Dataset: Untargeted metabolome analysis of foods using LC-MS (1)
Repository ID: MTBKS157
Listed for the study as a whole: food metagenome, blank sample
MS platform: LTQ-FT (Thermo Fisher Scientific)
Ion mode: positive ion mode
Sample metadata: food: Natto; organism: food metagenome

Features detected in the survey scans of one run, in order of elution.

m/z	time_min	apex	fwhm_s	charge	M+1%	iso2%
375.203	39.97	6.3e6	20	1	21	-
495.282	39.97	4.1e6	20	1	27	-
498.311	39.97	2.2e6	20	2	60	-
1036.459	39.97	1.6e6	23	1	50	-
718.378	40.03	3.3e6	23	1	60	16
488.272	40.03	1.7e6	20	-	-	-
613.393	40.10	2.0e7	16	1	34	7
408.250	40.10	1.6e6	19	-	-	-
526.323	40.16	3.9e6	20	1	29	-
393.213	40.16	3.9e6	20	-	-	-
1221.573	40.16	2.8e6	66	1	66	31
548.272	40.16	2.3e6	27	1	24	-
862.457	40.16	1.6e6	19	1	59	-
346.234	40.23	3.0e6	16	1	21	-
609.330	40.23	1.8e6	20	2	84	-
662.352	40.23	1.7e6	20	-	-	-
316.223	40.29	2.5e6	27	1	16	-
589.320	40.36	9.3e6	15	1	31	6
679.330	40.36	9.3e6	35	1	38	9
301.212	40.36	2.1e6	15	-	-	-
678.420	40.36	1.8e6	35	-	-	-
520.277	40.36	1.7e6	19	-	-	-
793.373	40.42	9.7e6	39	1	40	10
279.170	40.49	3.4e7	19	1	16	1
557.333	40.49	5.8e6	19	1	30	-
653.312	40.49	1.5e6	23	1	32	-
1056.599	40.49	1.4e6	23	1	64	-
427.292	40.55	8.2e6	23	1	23	-
705.455	40.55	3.9e6	19	1	45	-
432.224	40.61	1.0e7	19	1	22	4
874.464	40.61	3.5e6	19	1	55	-
557.260	40.61	2.6e6	31	1	30	-
336.192	40.68	4.0e6	16	1	16	-
429.308	40.74	5.0e6	16	1	25	-
399.260	40.74	3.6e6	20	1	21	-
445.266	40.74	2.9e6	20	1	22	-
623.304	40.74	2.2e6	20	-	-	-
707.471	40.74	1.7e6	16	1	47	-
657.383	40.74	1.6e6	20	1	28	-
572.365	40.74	1.3e6	16	-	-	-
742.414	40.81	1.5e7	35	1	43	10
688.384	40.81	3.7e6	16	2	75	-
769.447	40.81	2.7e6	20	-	-	-
342.239	40.81	1.7e6	24	1	19	-
515.251	40.81	1.6e6	20	-	-	-
588.361	40.81	1.4e6	16	-	-	-
595.272	40.94	4.2e6	20	1	33	5
1014.514	40.94	3.8e6	27	1	52	16
527.320	40.94	3.5e6	20	1	26	-
506.298	40.94	3.4e6	16	-	-	-
665.314	40.94	2.9e6	28	1	30	-
504.282	40.94	1.6e6	20	-	-	-
536.272	41.01	4.7e6	20	1	25	7
569.366	41.01	2.4e6	20	1	29	-
364.223	41.07	6.4e6	19	1	21	-
556.277	41.07	3.4e6	23	1	31	-
445.302	41.07	2.9e6	15	1	20	-
874.350	41.13	1.5e6	31	1	39	-
344.254	41.20	4.5e6	27	1	20	-
318.181	41.20	2.9e6	19	1	18	-
647.379	41.20	1.8e6	19	1	40	-
407.229	41.20	1.3e6	15	-	-	-
413.276	41.26	1.6e6	43	1	26	-
862.457	41.26	1.3e6	16	1	49	-
512.345	41.33	2.3e6	19	1	26	-
427.292	41.33	2.3e6	19	1	23	-
900.474	41.33	1.4e6	23	1	38	-
670.875	41.39	1.4e6	15	2	63	-
417.118	41.46	1.5e7	26	1	25	5
833.229	41.46	5.6e6	18	1	50	14
728.419	41.51	1.5e7	22	1	38	10
770.431	41.51	3.1e6	34	1	43	13
426.203	41.51	1.7e6	22	1	27	-
555.351	41.57	9.8e6	18	1	29	6
773.421	41.57	2.3e6	22	1	41	-
497.240	41.63	1.2e7	18	1	30	-
794.356	41.63	2.4e6	34	1	40	-
590.319	41.63	1.4e6	18	1	43	-
562.288	41.69	4.7e6	23	1	30	-
649.321	41.69	3.0e6	26	1	32	-
559.324	41.69	1.8e6	15	-	-	-
803.432	41.69	1.4e6	30	1	41	-
408.213	41.82	9.7e6	19	1	23	-
350.207	41.82	1.9e6	19	1	20	-
690.384	41.89	1.9e7	16	1	38	8
750.368	41.95	1.9e6	24	1	45	-
784.458	41.95	1.6e6	16	-	-	-
447.129	42.02	6.4e6	20	1	26	6
405.214	42.02	1.5e6	20	1	20	-
764.303	42.09	1.5e6	16	-	-	-
687.503	42.09	1.4e6	20	-	-	-
421.245	42.15	1.7e7	40	2	43	-
514.324	42.15	5.4e6	16	1	26	-
318.181	42.15	4.7e6	20	1	17	-
525.272	42.15	1.3e6	20	1	39	-
841.482	42.22	6.5e7	40	1	50	14
679.330	42.22	4.1e6	20	1	37	11
620.311	42.22	2.6e6	20	1	43	-
509.261	42.28	3.4e6	20	1	24	-
394.198	42.28	2.7e6	24	1	19	-
